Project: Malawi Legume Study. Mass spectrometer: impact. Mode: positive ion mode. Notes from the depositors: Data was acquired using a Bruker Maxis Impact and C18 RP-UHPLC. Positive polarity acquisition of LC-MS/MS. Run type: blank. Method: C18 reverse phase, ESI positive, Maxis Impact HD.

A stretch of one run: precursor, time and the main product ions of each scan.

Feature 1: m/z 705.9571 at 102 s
83.0214 = 0.08; 88.1147 = 0.08; 178.8839 = 0.08; 290.9288 = 0.09; 305.9420 = 0.08; 325.8752 = 0.07; 440.8439 = 0.07; 496.9901 = 0.07; 602.0252 = 0.47; 622.0282 = 0.19; 623.0065 = 0.08; 640.9719 = 0.08; 641.3508 = 0.08; 643.9440 = 0.13; 644.0062 = 1.00; 645.0079 = 0.37; 657.9652 = 0.07; 678.9890 = 0.07

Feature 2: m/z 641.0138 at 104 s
125.9920 = 0.09; 184.9756 = 0.09; 247.9326 = 0.17; 254.9251 = 0.10; 331.9585 = 0.11; 351.9571 = 0.15; 373.9607 = 0.12; 435.9805 = 0.11; 518.0137 = 0.09; 534.9111 = 0.09; 539.9962 = 0.09; 576.8117 = 0.09; 582.0162 = 0.17; 599.9581 = 0.10; 602.0222 = 0.86; 603.0220 = 0.15; 617.9691 = 0.15; 641.0069 = 1.00

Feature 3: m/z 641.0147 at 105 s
204.9766 = 0.19; 212.9103 = 0.15; 255.9197 = 0.14; 289.9453 = 0.22; 290.9990 = 0.15; 331.9519 = 0.15; 439.9801 = 0.14; 455.9969 = 0.15; 457.9849 = 0.18; 479.9905 = 0.12; 521.4170 = 0.14; 540.0280 = 0.19; 562.0059 = 0.15; 582.0143 = 0.31; 586.3837 = 0.19; 602.0228 = 1.00; 603.0281 = 0.31; 616.1835 = 0.13

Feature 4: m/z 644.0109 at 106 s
254.9208 = 0.02; 333.9453 = 0.01; 413.9678 = 0.01; 500.0037 = 0.01; 517.9985 = 0.03; 539.0148 = 0.01; 542.0066 = 0.02; 561.9982 = 0.02; 581.9990 = 0.01; 582.4069 = 0.01; 602.0207 = 0.16; 603.0297 = 0.02; 622.0432 = 0.01; 627.0370 = 0.01; 641.0021 = 0.31; 641.4989 = 0.09; 642.0034 = 0.04; 644.0114 = 1.00

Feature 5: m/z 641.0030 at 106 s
228.9005 = 0.05; 245.9383 = 0.11; 272.9312 = 0.05; 287.9515 = 0.07; 374.9622 = 0.05; 393.9559 = 0.06; 413.9742 = 0.05; 455.9932 = 0.09; 479.9921 = 0.05; 517.9954 = 0.06; 521.9902 = 0.05; 542.0137 = 0.11; 562.0013 = 0.09; 582.0040 = 0.06; 602.0228 = 0.52; 602.4182 = 0.05; 603.0269 = 0.14; 641.0009 = 1.00

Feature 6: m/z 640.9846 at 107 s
149.9455 = 0.09; 226.9776 = 0.10; 301.9568 = 0.09; 311.9471 = 0.09; 349.0044 = 0.10; 352.9630 = 0.09; 393.9725 = 0.22; 409.0301 = 0.11; 479.9583 = 0.15; 533.3884 = 0.10; 537.9882 = 0.09; 542.0109 = 0.13; 553.8519 = 0.13; 582.0245 = 0.22; 583.0209 = 0.11; 602.0220 = 1.00; 603.0358 = 0.16; 619.9758 = 0.10

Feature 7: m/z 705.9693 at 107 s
244.8715 = 0.04; 265.9487 = 0.06; 310.9725 = 0.05; 357.9496 = 0.06; 411.8559 = 0.05; 518.0015 = 0.05; 540.0129 = 0.05; 558.0172 = 0.05; 582.0068 = 0.06; 583.0108 = 0.04; 602.0210 = 0.15; 622.0410 = 0.11; 635.0529 = 0.05; 641.0056 = 0.04; 644.0102 = 1.00; 645.0124 = 0.10; 685.9114 = 0.05; 705.9760 = 0.38

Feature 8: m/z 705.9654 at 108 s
134.9724 = 0.03; 248.9229 = 0.03; 324.9197 = 0.03; 325.4046 = 0.04; 336.8297 = 0.03; 401.9112 = 0.04; 415.9705 = 0.03; 509.9550 = 0.04; 518.0244 = 0.04; 582.0009 = 0.03; 602.0225 = 0.07; 617.0225 = 0.04; 622.0273 = 0.12; 622.4475 = 0.04; 626.2402 = 0.04; 639.9645 = 0.04; 644.0103 = 1.00; 645.0135 = 0.09

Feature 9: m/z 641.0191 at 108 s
207.9421 = 0.12; 212.9159 = 0.10; 245.9355 = 0.14; 247.9408 = 0.11; 249.9345 = 0.14; 285.9594 = 0.09; 290.9272 = 0.12; 329.9538 = 0.09; 332.9608 = 0.09; 435.9885 = 0.12; 538.0050 = 0.15; 540.0025 = 0.14; 542.0164 = 0.17; 562.0157 = 0.10; 582.0204 = 0.36; 602.0241 = 1.00; 603.0254 = 0.28; 604.0327 = 0.10

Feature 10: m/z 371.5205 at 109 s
107.0866 = 0.32; 165.8729 = 0.45; 174.9761 = 0.33; 185.9465 = 0.45; 243.9397 = 0.46; 247.9344 = 0.47; 267.9887 = 0.49; 296.9345 = 0.37; 297.9930 = 0.60; 318.6601 = 0.39; 338.9997 = 0.52; 348.0244 = 0.36; 349.0089 = 0.64; 352.8518 = 0.33; 355.8895 = 0.42; 355.9580 = 0.42; 360.0154 = 1.00; 361.0127 = 0.49

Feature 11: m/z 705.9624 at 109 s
84.9125 = 0.08; 165.9439 = 0.09; 251.0085 = 0.07; 307.8811 = 0.10; 403.1615 = 0.11; 455.9895 = 0.09; 555.6417 = 0.09; 559.8546 = 0.08; 563.0681 = 0.08; 602.0154 = 0.19; 611.9415 = 0.07; 622.0254 = 0.14; 623.0391 = 0.10; 643.8973 = 0.16; 644.0145 = 1.00; 645.0201 = 0.18; 650.0106 = 0.07; 651.3967 = 0.07

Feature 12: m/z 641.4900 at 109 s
117.9647 = 0.14; 204.9845 = 0.12; 228.9054 = 0.10; 254.9312 = 0.15; 265.9475 = 0.15; 267.9603 = 0.10; 285.9572 = 0.15; 288.9319 = 0.14; 320.9911 = 0.15; 334.9441 = 0.12; 371.9687 = 0.18; 455.9808 = 0.11; 518.0046 = 0.11; 539.9991 = 0.11; 582.0211 = 0.39; 602.0205 = 1.00; 603.0212 = 0.24; 637.9738 = 0.22

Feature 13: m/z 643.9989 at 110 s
227.9918 = 0.05; 245.9367 = 0.07; 248.9153 = 0.05; 371.9659 = 0.07; 373.9659 = 0.07; 393.9674 = 0.06; 517.9954 = 0.04; 522.8619 = 0.06; 542.0031 = 0.06; 563.4517 = 0.04; 564.3787 = 0.07; 582.0089 = 0.08; 602.0251 = 0.76; 603.0332 = 0.05; 617.9741 = 0.06; 641.0020 = 1.00; 641.5039 = 0.25; 642.0106 = 0.11

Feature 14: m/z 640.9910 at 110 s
186.9655 = 0.06; 205.9645 = 0.06; 311.9507 = 0.06; 331.9517 = 0.07; 345.1909 = 0.06; 351.9684 = 0.06; 371.9731 = 0.11; 435.9817 = 0.07; 455.9922 = 0.10; 517.9976 = 0.06; 538.0095 = 0.07; 539.9997 = 0.12; 560.9713 = 0.09; 573.4735 = 0.07; 582.0164 = 0.11; 602.0235 = 0.57; 603.0218 = 0.20; 641.0003 = 1.00

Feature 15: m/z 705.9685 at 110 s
88.1167 = 0.04; 249.9627 = 0.04; 356.9403 = 0.05; 380.0083 = 0.05; 393.9657 = 0.04; 419.9805 = 0.04; 517.9932 = 0.06; 540.2787 = 0.04; 582.0101 = 0.06; 602.0165 = 0.25; 613.6925 = 0.04; 622.0117 = 0.08; 634.9351 = 0.05; 643.9375 = 0.08; 644.0128 = 1.00; 645.0084 = 0.22; 646.0223 = 0.04; 685.4756 = 0.04

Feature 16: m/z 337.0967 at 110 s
167.0232 = 0.61; 222.9541 = 0.81; 242.9262 = 0.58; 265.8922 = 0.81; 286.9983 = 0.74; 292.9673 = 0.87; 315.1952 = 1.00; 315.8808 = 0.71; 331.1950 = 0.68; 335.0177 = 0.68; 335.2595 = 0.77

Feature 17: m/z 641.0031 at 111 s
243.9909 = 0.05; 254.9276 = 0.06; 344.9807 = 0.05; 371.9632 = 0.06; 393.9620 = 0.06; 435.9889 = 0.09; 497.9965 = 0.05; 502.9896 = 0.05; 542.0065 = 0.05; 560.8083 = 0.06; 562.0087 = 0.06; 582.0142 = 0.20; 602.0214 = 0.55; 603.0156 = 0.17; 610.9643 = 0.05; 617.9758 = 0.14; 621.7153 = 0.05; 641.0078 = 1.00

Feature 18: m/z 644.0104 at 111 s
265.9382 = 0.02; 271.9354 = 0.01; 288.9349 = 0.01; 393.9799 = 0.01; 455.9852 = 0.01; 499.9679 = 0.01; 518.0013 = 0.03; 539.9971 = 0.02; 562.0154 = 0.02; 582.0085 = 0.02; 602.0176 = 0.13; 603.0189 = 0.03; 622.0229 = 0.02; 640.8822 = 0.01; 641.0026 = 0.30; 641.5049 = 0.07; 642.0037 = 0.05; 644.0106 = 1.00

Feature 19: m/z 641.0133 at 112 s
219.1296 = 0.10; 244.9279 = 0.11; 286.9892 = 0.08; 289.9522 = 0.08; 331.9513 = 0.09; 351.9588 = 0.10; 453.9849 = 0.08; 455.9828 = 0.22; 477.9940 = 0.08; 517.9921 = 0.08; 521.9932 = 0.07; 539.7416 = 0.09; 562.0286 = 0.08; 580.0463 = 0.08; 582.0085 = 0.17; 585.9467 = 0.07; 602.0263 = 1.00; 603.0010 = 0.11

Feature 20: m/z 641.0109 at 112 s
254.9475 = 0.06; 274.9279 = 0.10; 353.9629 = 0.07; 373.9596 = 0.08; 380.9888 = 0.07; 455.9910 = 0.10; 459.9890 = 0.06; 518.0059 = 0.17; 520.0005 = 0.08; 540.0052 = 0.07; 562.0139 = 0.12; 582.0176 = 0.23; 583.0244 = 0.12; 602.0227 = 1.00; 602.9881 = 0.08; 603.0320 = 0.31; 635.9855 = 0.07; 641.0020 = 0.95

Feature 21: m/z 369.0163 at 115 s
109.0973 = 0.41; 148.1201 = 0.64; 156.9239 = 0.53; 238.9393 = 0.37; 247.9329 = 0.74; 267.9477 = 0.53; 323.9831 = 0.43; 328.4040 = 0.43; 331.9482 = 0.41; 339.0087 = 0.67; 339.2258 = 0.57; 342.1557 = 0.50; 345.2170 = 0.46; 347.2140 = 0.37; 349.0077 = 0.59; 350.9933 = 0.70; 358.0080 = 1.00; 367.1294 = 0.61

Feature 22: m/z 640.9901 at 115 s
186.9456 = 0.10; 245.9297 = 0.15; 263.9632 = 0.12; 329.9506 = 0.11; 394.0309 = 0.13; 413.4782 = 0.10; 455.9884 = 0.11; 475.9931 = 0.11; 538.0092 = 0.10; 540.0065 = 0.24; 542.0061 = 0.13; 555.7570 = 0.11; 562.0104 = 0.14; 582.0258 = 0.18; 602.0227 = 1.00; 603.0174 = 0.16; 617.9653 = 0.13; 637.9762 = 0.24

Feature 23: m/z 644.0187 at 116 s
146.0043 = 0.03; 241.9054 = 0.02; 253.0129 = 0.02; 269.9828 = 0.02; 288.9445 = 0.03; 331.9492 = 0.02; 337.2054 = 0.02; 455.9866 = 0.03; 540.0035 = 0.04; 582.0146 = 0.03; 601.9519 = 0.04; 602.0243 = 0.23; 603.0226 = 0.05; 638.9843 = 0.02; 640.8135 = 0.02; 641.0005 = 0.31; 641.4945 = 0.05; 644.0115 = 1.00

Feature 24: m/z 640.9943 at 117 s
246.9171 = 0.12; 254.9292 = 0.08; 288.6944 = 0.11; 311.9493 = 0.09; 318.0034 = 0.09; 331.9473 = 0.09; 335.8292 = 0.09; 373.9618 = 0.09; 455.9922 = 0.18; 457.9739 = 0.09; 488.7774 = 0.09; 518.0068 = 0.09; 562.0081 = 0.17; 582.0214 = 0.28; 599.9523 = 0.18; 602.0168 = 1.00; 603.0181 = 0.09; 637.9677 = 0.09

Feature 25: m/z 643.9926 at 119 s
169.0255 = 0.04; 212.9162 = 0.06; 243.9366 = 0.06; 296.9456 = 0.05; 415.9710 = 0.08; 455.9891 = 0.15; 518.9803 = 0.05; 538.0078 = 0.08; 580.3255 = 0.05; 602.0258 = 0.54; 622.0399 = 0.07; 630.9205 = 0.05; 637.9639 = 0.05; 641.0037 = 1.00; 641.2147 = 0.05; 641.5035 = 0.24; 641.9449 = 0.05; 642.0059 = 0.10

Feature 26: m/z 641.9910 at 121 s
185.9476 = 0.07; 212.9159 = 0.11; 265.9420 = 0.08; 269.9798 = 0.07; 313.9383 = 0.09; 371.9816 = 0.08; 455.9865 = 0.13; 518.0118 = 0.08; 520.0101 = 0.08; 541.9944 = 0.08; 561.9985 = 0.13; 582.0176 = 0.30; 602.0234 = 1.00; 603.0358 = 0.15; 604.0394 = 0.08; 622.0215 = 0.10; 637.9821 = 0.19; 641.9924 = 0.09

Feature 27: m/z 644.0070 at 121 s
125.9911 = 0.02; 183.9491 = 0.02; 206.2128 = 0.02; 246.9197 = 0.02; 247.9344 = 0.02; 518.0065 = 0.04; 582.0157 = 0.04; 602.0187 = 0.13; 603.0212 = 0.03; 617.9716 = 0.03; 619.9651 = 0.02; 622.0333 = 0.02; 640.9287 = 0.02; 641.0019 = 0.26; 641.5052 = 0.12; 641.9686 = 0.02; 642.0082 = 0.03; 644.0106 = 1.00

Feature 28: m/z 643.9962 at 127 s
182.1113 = 0.08; 258.9814 = 0.06; 274.9331 = 0.05; 343.0063 = 0.07; 363.8640 = 0.05; 364.8994 = 0.05; 371.9961 = 0.04; 475.9850 = 0.05; 518.0071 = 0.05; 562.0050 = 0.04; 582.0020 = 0.04; 602.0299 = 0.47; 603.0115 = 0.09; 622.0377 = 0.09; 641.0035 = 1.00; 641.5118 = 0.48; 642.0022 = 0.11; 642.2542 = 0.04

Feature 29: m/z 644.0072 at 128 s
268.9880 = 0.02; 274.9306 = 0.01; 393.9706 = 0.02; 413.7965 = 0.02; 455.9880 = 0.02; 538.0121 = 0.02; 562.0095 = 0.02; 582.0049 = 0.02; 597.9503 = 0.01; 602.0227 = 0.15; 603.0259 = 0.02; 637.9571 = 0.02; 637.9821 = 0.02; 641.0045 = 0.33; 641.2317 = 0.02; 641.5031 = 0.09; 641.9985 = 0.02; 644.0111 = 1.00

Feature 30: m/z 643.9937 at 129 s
233.9393 = 0.04; 247.9415 = 0.04; 298.0030 = 0.05; 351.9651 = 0.04; 417.3702 = 0.04; 517.9936 = 0.06; 540.0005 = 0.07; 542.0018 = 0.07; 582.0034 = 0.10; 583.9627 = 0.05; 602.0196 = 0.56; 603.0192 = 0.06; 637.8003 = 0.04; 637.9665 = 0.05; 640.9431 = 0.10; 641.0051 = 1.00; 641.5051 = 0.44; 642.0074 = 0.09

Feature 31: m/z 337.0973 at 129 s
130.8765 = 0.32; 210.8237 = 0.56; 229.9206 = 0.52; 245.0423 = 0.52; 245.9960 = 0.48; 258.9481 = 0.52; 267.1150 = 0.54; 268.9454 = 0.64; 290.8543 = 0.46; 327.0726 = 0.64; 331.2070 = 1.00; 335.1553 = 0.48

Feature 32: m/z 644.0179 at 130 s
125.9914 = 0.01; 211.9651 = 0.01; 268.9366 = 0.01; 393.9693 = 0.02; 457.9761 = 0.01; 483.1524 = 0.01; 502.0055 = 0.03; 520.0066 = 0.03; 562.0115 = 0.03; 582.0199 = 0.03; 602.0295 = 0.13; 617.9738 = 0.02; 630.9927 = 0.03; 637.9798 = 0.02; 641.0025 = 0.32; 641.5099 = 0.08; 642.0106 = 0.02; 644.0087 = 1.00

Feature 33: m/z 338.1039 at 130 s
158.9263 = 0.20; 217.9778 = 0.29; 220.0332 = 0.31; 231.0482 = 0.22; 233.8601 = 0.28; 260.9578 = 0.27; 272.9586 = 0.31; 276.8621 = 0.34; 286.9055 = 0.22; 313.2055 = 0.22; 321.9405 = 0.22; 333.0031 = 0.20; 338.1071 = 1.00

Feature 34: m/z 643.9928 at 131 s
156.0178 = 0.09; 228.9145 = 0.07; 260.0854 = 0.09; 331.1569 = 0.07; 353.9575 = 0.17; 371.9630 = 0.10; 455.0338 = 0.08; 518.0143 = 0.08; 562.0176 = 0.18; 582.0175 = 0.08; 582.3912 = 0.08; 583.0223 = 0.12; 602.0176 = 0.90; 603.0217 = 0.12; 637.9711 = 0.11; 641.0098 = 1.00; 641.5114 = 0.22; 642.0096 = 0.09

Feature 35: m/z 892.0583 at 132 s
156.0112 = 0.20; 157.0151 = 0.02; 246.9243 = 0.02; 247.1986 = 0.03; 271.0323 = 0.31; 272.0372 = 0.07; 273.0436 = 0.04; 275.0409 = 0.02; 361.9086 = 0.03; 456.3745 = 0.03; 459.3905 = 0.02; 540.0069 = 0.06; 558.0194 = 0.02; 621.9221 = 0.03; 622.0290 = 1.00; 623.0395 = 0.17; 624.0374 = 0.02; 677.8721 = 0.02

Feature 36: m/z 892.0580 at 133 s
156.0118 = 0.23; 247.9329 = 0.04; 271.0302 = 0.46; 272.0352 = 0.11; 273.0289 = 0.05; 351.9633 = 0.03; 391.9703 = 0.03; 393.9745 = 0.03; 455.9874 = 0.05; 457.9943 = 0.03; 477.9823 = 0.03; 540.0058 = 0.12; 541.0107 = 0.03; 558.0239 = 0.04; 621.9459 = 0.03; 622.0291 = 1.00; 623.0303 = 0.12; 826.5713 = 0.03

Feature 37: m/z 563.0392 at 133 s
151.0202 = 0.05; 188.9228 = 0.07; 250.0152 = 0.07; 290.0127 = 0.06; 293.0140 = 1.00; 294.0181 = 0.08; 295.0089 = 0.05; 311.0196 = 0.14; 312.0228 = 0.05; 326.9941 = 0.13; 363.0092 = 0.13; 422.1595 = 0.04; 485.8791 = 0.06; 500.4227 = 0.06; 514.7957 = 0.06; 522.9589 = 0.04; 527.3972 = 0.04; 539.7990 = 0.05

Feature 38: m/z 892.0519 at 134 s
156.0117 = 0.19; 157.0124 = 0.03; 158.0056 = 0.04; 245.9484 = 0.02; 271.0310 = 0.50; 272.0305 = 0.08; 273.0213 = 0.02; 289.9453 = 0.04; 393.9644 = 0.04; 415.9713 = 0.02; 477.9815 = 0.06; 540.0114 = 0.06; 558.0122 = 0.04; 622.0297 = 1.00; 622.9711 = 0.02; 623.0360 = 0.09; 624.0244 = 0.03; 624.0655 = 0.02

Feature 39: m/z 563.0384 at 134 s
249.0673 = 0.03; 271.0325 = 0.13; 290.0083 = 0.04; 292.9087 = 0.03; 293.0140 = 1.00; 294.0124 = 0.09; 295.0083 = 0.09; 295.1914 = 0.04; 311.0238 = 0.14; 318.0164 = 0.03; 344.8917 = 0.03; 363.0081 = 0.03; 387.0257 = 0.04; 486.0074 = 0.03; 488.7779 = 0.03; 520.4937 = 0.03; 547.0024 = 0.03; 551.4972 = 0.03

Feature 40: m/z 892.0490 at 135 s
108.0427 = 0.03; 156.0112 = 0.23; 245.9381 = 0.02; 271.0311 = 0.53; 272.0342 = 0.07; 273.0293 = 0.03; 287.9476 = 0.02; 363.0097 = 0.02; 413.9768 = 0.02; 435.9821 = 0.03; 455.1072 = 0.03; 477.9864 = 0.02; 540.0043 = 0.09; 558.0148 = 0.04; 622.0292 = 1.00; 623.0293 = 0.12; 624.0351 = 0.02; 764.0627 = 0.02

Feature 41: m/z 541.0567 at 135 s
155.9643 = 0.07; 156.0118 = 0.60; 157.0113 = 0.06; 213.9845 = 0.05; 266.9331 = 0.07; 271.0329 = 1.00; 272.0321 = 0.20; 273.0241 = 0.18; 274.0093 = 0.05; 306.9399 = 0.05; 365.0170 = 0.07; 380.3899 = 0.07; 396.9465 = 0.07; 397.1609 = 0.05; 405.0318 = 0.06; 448.9083 = 0.06; 537.9639 = 0.05; 538.0558 = 0.05

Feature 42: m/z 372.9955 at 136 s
175.0175 = 0.20; 204.9755 = 0.20; 225.1567 = 0.20; 228.9159 = 0.20; 229.9230 = 0.23; 243.9353 = 0.21; 247.9324 = 0.33; 263.9180 = 0.21; 332.9483 = 0.24; 337.3799 = 0.21; 337.7465 = 0.29; 338.7296 = 0.20; 338.9951 = 0.22; 349.0035 = 1.00; 352.0061 = 0.20; 358.0072 = 0.24; 363.0060 = 0.33; 369.0162 = 0.50

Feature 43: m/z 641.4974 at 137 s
234.9763 = 0.12; 247.9308 = 0.17; 353.0123 = 0.10; 358.0266 = 0.11; 393.9614 = 0.20; 470.8470 = 0.09; 497.9934 = 0.10; 518.0193 = 0.15; 562.0065 = 0.17; 581.1466 = 0.10; 582.0027 = 0.13; 597.9572 = 0.11; 601.3086 = 0.12; 601.9011 = 0.14; 602.0186 = 1.00; 603.0315 = 0.30; 622.0237 = 0.22; 637.9850 = 0.21

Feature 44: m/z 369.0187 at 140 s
147.1196 = 0.69; 177.0117 = 0.34; 227.9546 = 0.67; 229.9160 = 0.62; 245.9378 = 0.89; 246.9669 = 0.45; 247.9372 = 1.00; 270.9318 = 0.64; 279.9536 = 0.48; 281.1470 = 0.38; 297.9914 = 0.45; 299.2011 = 0.37; 312.9461 = 0.38; 338.7222 = 0.64; 339.0113 = 0.56; 349.2178 = 0.42; 353.9461 = 0.47; 360.0182 = 0.74

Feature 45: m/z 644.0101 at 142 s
129.9630 = 0.02; 210.9186 = 0.02; 274.9446 = 0.02; 287.9431 = 0.03; 393.9669 = 0.02; 517.9986 = 0.02; 538.0051 = 0.03; 540.0021 = 0.02; 542.0073 = 0.02; 552.8825 = 0.02; 562.0093 = 0.02; 582.0123 = 0.05; 602.0295 = 0.18; 603.0247 = 0.04; 641.0040 = 0.46; 641.5042 = 0.15; 641.9778 = 0.03; 644.0101 = 1.00

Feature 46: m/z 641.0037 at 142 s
246.9222 = 0.09; 252.9268 = 0.06; 267.9372 = 0.06; 295.1996 = 0.06; 311.9521 = 0.08; 319.1146 = 0.06; 355.9502 = 0.06; 373.8904 = 0.06; 373.9556 = 0.07; 389.7323 = 0.06; 518.0001 = 0.12; 520.0139 = 0.06; 539.5991 = 0.06; 582.0218 = 0.08; 602.0208 = 0.69; 603.0271 = 0.06; 637.9676 = 0.11; 641.0014 = 1.00

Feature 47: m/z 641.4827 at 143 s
204.9684 = 0.08; 206.9750 = 0.08; 212.9191 = 0.08; 311.9511 = 0.12; 351.9530 = 0.08; 387.9699 = 0.08; 435.9802 = 0.10; 455.9886 = 0.15; 478.0067 = 0.11; 518.0084 = 0.13; 540.0275 = 0.08; 541.9965 = 0.16; 562.0208 = 0.10; 580.2422 = 0.09; 582.0070 = 0.21; 602.0206 = 1.00; 603.0161 = 0.15; 639.9596 = 0.08

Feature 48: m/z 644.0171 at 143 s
165.9449 = 0.02; 212.9194 = 0.02; 245.9797 = 0.02; 353.9500 = 0.03; 519.9645 = 0.02; 520.0077 = 0.04; 562.0319 = 0.03; 582.0156 = 0.03; 601.9462 = 0.02; 602.0199 = 0.19; 602.8813 = 0.02; 603.0320 = 0.04; 619.9638 = 0.04; 622.0284 = 0.03; 640.9995 = 0.34; 641.0596 = 0.03; 641.5035 = 0.11; 644.0107 = 1.00

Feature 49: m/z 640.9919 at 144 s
83.0229 = 0.07; 241.9563 = 0.08; 274.9334 = 0.07; 290.0018 = 0.08; 296.8089 = 0.09; 309.9597 = 0.08; 311.9478 = 0.07; 348.2133 = 0.07; 436.0068 = 0.08; 455.9875 = 0.07; 514.1121 = 0.10; 518.0106 = 0.07; 541.9918 = 0.08; 562.0121 = 0.12; 582.0182 = 0.19; 602.0215 = 1.00; 603.0181 = 0.10; 622.0359 = 0.17

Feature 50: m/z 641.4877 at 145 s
244.7493 = 0.10; 329.9619 = 0.08; 363.8282 = 0.07; 387.2430 = 0.10; 394.9731 = 0.10; 437.9818 = 0.11; 477.9916 = 0.07; 518.0060 = 0.12; 521.9991 = 0.08; 562.0150 = 0.08; 582.0288 = 0.16; 598.5434 = 0.08; 602.0178 = 1.00; 603.0251 = 0.16; 617.9695 = 0.09; 622.0311 = 0.08; 630.9900 = 0.08; 637.9645 = 0.09

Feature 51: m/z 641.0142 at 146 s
248.9823 = 0.10; 268.9202 = 0.14; 286.9889 = 0.11; 333.9478 = 0.11; 394.9658 = 0.10; 453.9919 = 0.17; 518.0038 = 0.21; 519.9868 = 0.12; 540.0047 = 0.17; 562.0123 = 0.22; 582.0226 = 0.24; 591.4039 = 0.11; 597.1242 = 0.12; 602.0211 = 1.00; 603.0161 = 0.26; 604.0280 = 0.12; 617.9678 = 0.11; 637.9835 = 0.16

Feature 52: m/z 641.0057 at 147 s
274.9348 = 0.03; 334.9573 = 0.03; 353.9558 = 0.03; 393.9685 = 0.04; 412.9515 = 0.04; 455.9892 = 0.03; 501.9959 = 0.03; 556.8217 = 0.03; 562.0087 = 0.07; 582.0071 = 0.03; 597.9471 = 0.03; 601.8781 = 0.03; 602.0253 = 0.41; 603.0249 = 0.05; 635.0430 = 0.03; 637.9043 = 0.03; 637.9805 = 0.03; 640.9982 = 1.00

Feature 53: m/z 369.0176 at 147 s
148.1186 = 0.31; 182.9747 = 0.40; 212.9148 = 0.36; 228.8815 = 0.35; 239.1444 = 0.30; 247.9327 = 1.00; 250.8575 = 0.41; 262.9856 = 0.30; 271.9265 = 0.41; 286.0129 = 0.38; 288.8682 = 0.30; 291.6996 = 0.35; 298.9883 = 0.31; 328.1044 = 0.44; 332.9363 = 0.40; 347.9995 = 0.36; 352.6853 = 0.33; 360.0071 = 0.81

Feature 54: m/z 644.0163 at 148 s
151.1647 = 0.02; 212.9158 = 0.02; 229.9222 = 0.02; 267.9855 = 0.02; 331.9553 = 0.02; 332.9337 = 0.02; 540.0081 = 0.02; 542.0036 = 0.02; 582.0161 = 0.06; 602.0195 = 0.15; 603.0157 = 0.05; 617.9683 = 0.02; 641.0042 = 0.35; 641.2374 = 0.03; 641.4219 = 0.03; 641.5067 = 0.14; 642.0039 = 0.03; 644.0098 = 1.00

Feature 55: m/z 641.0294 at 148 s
151.0522 = 0.08; 227.9896 = 0.08; 232.9539 = 0.09; 254.9262 = 0.10; 258.9654 = 0.10; 289.9431 = 0.13; 311.9591 = 0.12; 398.7595 = 0.08; 500.0869 = 0.09; 501.9934 = 0.12; 515.9668 = 0.11; 540.0068 = 0.14; 541.9978 = 0.09; 582.0225 = 0.13; 602.0243 = 1.00; 603.0215 = 0.29; 631.4871 = 0.09; 637.9740 = 0.10

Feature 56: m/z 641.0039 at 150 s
229.9256 = 0.04; 246.9208 = 0.03; 248.9816 = 0.03; 321.1854 = 0.03; 501.9887 = 0.03; 518.0020 = 0.04; 521.1445 = 0.03; 540.0111 = 0.05; 542.0020 = 0.04; 557.9483 = 0.03; 580.9660 = 0.03; 582.0159 = 0.11; 597.9531 = 0.03; 602.0225 = 0.34; 603.0305 = 0.07; 617.9626 = 0.04; 623.0660 = 0.03; 641.0017 = 1.00

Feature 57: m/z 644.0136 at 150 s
254.9281 = 0.02; 272.0405 = 0.02; 309.9568 = 0.02; 340.9967 = 0.03; 361.9583 = 0.01; 491.9623 = 0.01; 518.0015 = 0.02; 540.0198 = 0.02; 542.0026 = 0.03; 561.9751 = 0.02; 602.0207 = 0.21; 603.0228 = 0.02; 622.0571 = 0.01; 641.0045 = 0.36; 641.3692 = 0.02; 641.5082 = 0.14; 642.0023 = 0.04; 644.0090 = 1.00

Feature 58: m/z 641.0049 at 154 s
185.9453 = 0.03; 189.9682 = 0.03; 227.9010 = 0.03; 246.9220 = 0.03; 270.9210 = 0.04; 327.9503 = 0.03; 373.9631 = 0.05; 435.9791 = 0.07; 455.9889 = 0.04; 459.0511 = 0.03; 472.1432 = 0.03; 518.0035 = 0.07; 522.0085 = 0.03; 582.0118 = 0.04; 602.0240 = 0.43; 603.0220 = 0.06; 617.9597 = 0.03; 641.0013 = 1.00

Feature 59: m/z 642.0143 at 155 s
186.9633 = 0.11; 243.9380 = 0.16; 316.9399 = 0.10; 331.9498 = 0.14; 351.9634 = 0.17; 395.9704 = 0.13; 477.9692 = 0.11; 518.0079 = 0.10; 519.9992 = 0.13; 521.9930 = 0.16; 542.0216 = 0.17; 561.9996 = 0.11; 582.0115 = 0.11; 601.9702 = 0.14; 602.0205 = 1.00; 622.0438 = 0.11; 637.9679 = 0.14; 642.0051 = 0.19

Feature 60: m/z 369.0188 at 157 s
153.0199 = 0.19; 216.1879 = 0.20; 229.9209 = 0.27; 247.9334 = 1.00; 289.9950 = 0.24; 292.2664 = 0.20; 297.9886 = 0.19; 305.9076 = 0.30; 307.9920 = 0.20; 330.9475 = 0.20; 339.0056 = 0.39; 339.7419 = 0.20; 348.0074 = 0.29; 355.4050 = 0.23; 358.0248 = 0.24; 359.0138 = 0.52; 360.0020 = 0.29; 367.0206 = 0.41
